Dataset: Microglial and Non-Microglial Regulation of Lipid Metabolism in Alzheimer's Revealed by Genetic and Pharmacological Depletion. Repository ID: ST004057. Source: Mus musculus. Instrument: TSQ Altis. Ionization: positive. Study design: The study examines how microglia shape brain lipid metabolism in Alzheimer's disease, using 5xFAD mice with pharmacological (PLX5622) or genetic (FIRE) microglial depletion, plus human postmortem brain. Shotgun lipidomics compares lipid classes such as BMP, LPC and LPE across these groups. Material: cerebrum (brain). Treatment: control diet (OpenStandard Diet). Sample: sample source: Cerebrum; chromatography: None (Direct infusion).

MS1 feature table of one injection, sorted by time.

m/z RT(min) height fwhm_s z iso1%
988.2 0.15 1.8e5 7 - -
993.4 0.35 1.6e5 23 - -
919.2 0.48 1.6e5 14 - -
954.9 0.70 1.9e5 14 - -
959.1 0.73 1.4e5 9 - -
916.3 0.89 1.3e5 9 - -
636.8 0.99 1.8e5 253 - -
984.1 1.00 1.9e5 254 - -
902.3 5.04 1.5e5 8 - -
610.8 5.05 1.7e5 11 - -
952.4 5.08 1.8e5 259 - -
919.3 5.08 1.7e5 10 - -
986.4 5.09 1.6e5 6 - -
976.2 5.12 1.6e5 4 - -
924.4 5.13 1.7e5 259 - -
963.9 5.13 1.5e5 7 - -
637.1 5.14 1.6e5 4 - -
935.2 5.14 1.5e5 6 - -
713.2 5.16 1.9e5 6 - -
980.6 5.16 1.8e5 18 - -
622.1 5.17 1.6e5 264 - -
897.0 5.18 1.6e5 9 - -
974.3 5.20 1.8e5 15 - -
917.2 5.21 1.3e5 3 - -
975.4 5.24 1.5e5 12 - -
865.1 5.24 1.4e5 13 - -
987.0 5.25 1.7e5 14 - -
936.4 5.25 1.6e5 7 - -
990.7 5.26 1.8e5 17 - -
924.9 5.28 1.9e5 18 - -
626.1 5.29 1.8e5 7 - -
610.5 5.29 1.8e5 6 - -
626.9 5.29 1.5e5 16 - -
934.8 5.33 1.9e5 18 - -
992.0 5.33 1.6e5 9 - -
983.4 5.34 1.8e5 6 - -
977.3 5.34 1.3e5 11 - -
929.2 5.36 1.8e5 6 - -
968.5 5.36 1.8e5 264 - -
612.8 5.36 1.7e5 6 - -
878.1 5.36 1.6e5 6 - -
644.1 5.37 1.8e5 6 - -
624.2 5.37 1.6e5 6 - -
991.6 5.38 1.8e5 5 - -
982.6 5.40 1.8e5 30 - -
972.8 5.40 1.7e5 21 - -
960.3 5.40 1.7e5 24 - -
976.1 5.41 1.5e5 11 - -
642.7 5.42 1.5e5 6 - -
618.0 5.42 1.4e5 7 - -
904.1 5.44 1.9e5 19 - -
637.1 5.45 1.7e5 6 - -
864.1 5.46 1.8e5 3 - -
668.0 5.46 1.5e5 18 - -
884.1 5.46 1.4e5 5 - -
987.3 5.48 1.8e5 5 - -
919.9 5.49 1.8e5 11 - -
888.2 5.49 1.3e5 6 - -
944.1 5.50 1.9e5 10 - -
934.4 5.50 1.8e5 36 - -
640.1 5.52 1.4e5 10 - -
902.2 5.53 1.8e5 25 - -
942.4 5.53 1.8e5 9 - -
916.5 5.56 1.8e5 7 - -
992.8 5.58 1.5e5 10 - -
967.0 5.61 1.8e5 6 - -
683.9 5.62 1.7e5 6 - -
950.6 5.64 1.7e5 8 - -
666.2 5.65 1.9e5 20 - -
650.3 5.66 1.8e5 22 - -
982.1 5.66 1.8e5 42 - -
668.2 5.66 1.5e5 3 - -
929.3 5.68 1.8e5 10 - -
980.4 5.68 1.6e5 18 - -
989.3 5.69 1.7e5 10 - -
984.3 5.69 1.4e5 11 - -
958.8 5.70 1.7e5 14 - -
966.9 5.72 1.8e5 4 - -
918.2 5.76 1.8e5 6 - -
985.1 5.77 1.6e5 16 - -
905.1 5.78 1.8e5 4 - -
894.5 5.78 1.6e5 3 - -
953.2 5.80 1.9e5 18 - -
932.4 5.80 1.8e5 6 - -
642.2 5.80 1.8e5 10 - -
991.6 5.81 1.9e5 41 - -
981.0 5.81 1.8e5 4 - -
726.0 5.81 1.7e5 8 - -
703.2 5.82 1.8e5 6 - -
933.5 5.82 1.8e5 6 - -
999.5 5.84 1.8e5 18 - -
922.1 5.84 1.7e5 10 - -
904.0 5.84 1.7e5 16 - -
665.7 5.85 1.4e5 6 - -
930.9 5.86 1.9e5 10 - -
668.0 5.89 1.6e5 16 - -
969.5 5.89 1.5e5 5 - -
977.3 5.89 1.5e5 15 - -
869.2 5.92 1.8e5 8 - -
984.8 5.92 1.7e5 12 - -
909.3 5.93 1.6e5 8 - -
712.8 5.95 1.8e5 6 - -
962.7 5.96 1.7e5 12 - -
956.2 5.99 1.8e5 6 - -
978.3 5.99 1.5e5 14 - -
991.0 5.99 1.5e5 12 - -
727.0 6.00 1.7e5 6 - -
648.3 6.00 1.7e5 14 - -
637.8 6.01 1.8e5 13 - -
998.4 6.01 1.8e5 4 1 100
995.9 6.01 1.7e5 9 - -
950.2 6.03 1.9e5 20 - -
958.8 6.04 1.8e5 16 - -
984.5 6.07 1.8e5 6 - -
962.4 6.09 1.8e5 12 - -
640.2 6.11 1.8e5 5 - -
664.7 6.12 1.5e5 3 - -
691.8 6.13 1.9e5 10 - -
870.0 6.13 1.7e5 4 - -
706.8 6.16 1.8e5 6 - -
649.9 6.17 1.8e5 14 - -
726.0 6.17 1.6e5 7 - -
975.1 6.19 1.8e5 26 - -
933.3 6.19 1.8e5 18 - -
973.0 6.20 1.4e5 4 - -
972.2 6.21 1.4e5 6 - -
953.3 6.25 1.8e5 18 - -
640.2 6.25 1.3e5 6 - -
995.0 6.27 1.8e5 13 - -
988.7 6.28 1.7e5 14 - -
928.4 6.32 1.9e5 21 - -
608.7 6.32 1.7e5 5 - -
888.1 6.32 1.6e5 9 - -
608.1 6.33 1.4e5 12 - -
638.1 6.35 1.8e5 13 - -
994.5 6.35 1.7e5 18 - -
963.5 6.37 1.8e5 23 - -
974.4 6.39 1.5e5 7 - -
988.9 6.43 1.8e5 24 - -
995.4 6.43 1.7e5 13 - -
974.8 6.44 1.9e5 6 - -
649.1 6.44 1.5e5 4 - -
656.2 6.45 1.6e5 18 - -
930.1 6.45 1.4e5 6 - -
974.0 6.48 1.8e5 12 - -
664.7 6.48 1.6e5 5 - -
936.4 6.49 1.9e5 8 - -
984.2 6.49 1.7e5 7 - -
964.5 6.51 1.8e5 12 - -
608.5 6.51 1.7e5 11 - -
916.3 6.52 1.8e5 13 - -
950.7 6.53 1.8e5 9 - -
640.1 6.53 1.8e5 8 - -
949.1 6.53 1.8e5 4 - -
963.1 6.53 1.7e5 10 - -
719.1 6.55 1.4e5 4 - -
964.9 6.57 1.7e5 3 - -
959.4 6.61 1.9e5 16 - -
904.1 6.61 1.8e5 6 - -
964.1 6.61 1.8e5 10 - -
950.4 6.61 1.8e5 22 - -
649.9 6.63 1.8e5 9 - -
966.2 6.63 1.8e5 15 - -
876.0 6.63 1.7e5 4 - -
628.8 6.65 1.7e5 12 - -
608.1 6.65 1.6e5 8 - -
875.1 6.67 1.7e5 14 - -
622.5 6.67 1.7e5 7 - -
668.7 6.68 1.9e5 13 - -
979.1 6.68 1.8e5 17 - -
639.9 6.68 1.4e5 6 - -
678.7 6.69 1.6e5 12 - -
919.9 6.72 1.8e5 14 - -
980.4 6.72 1.7e5 8 - -
622.8 6.72 1.6e5 5 - -
642.2 6.75 1.9e5 17 - -
610.5 6.75 1.5e5 6 - -
997.2 6.76 1.8e5 8 - -
652.0 6.76 1.3e5 11 - -
668.1 6.77 1.4e5 6 - -
976.3 6.81 1.3e5 10 - -
656.2 6.83 1.7e5 13 - -
979.3 6.83 1.5e5 14 - -
932.2 6.85 1.8e5 31 - -
961.4 6.85 1.6e5 6 - -
975.5 6.87 1.7e5 6 - -
677.7 6.88 1.8e5 6 - -
650.0 6.88 1.5e5 11 - -
636.5 6.89 1.7e5 14 - -
934.8 6.93 1.8e5 6 - -
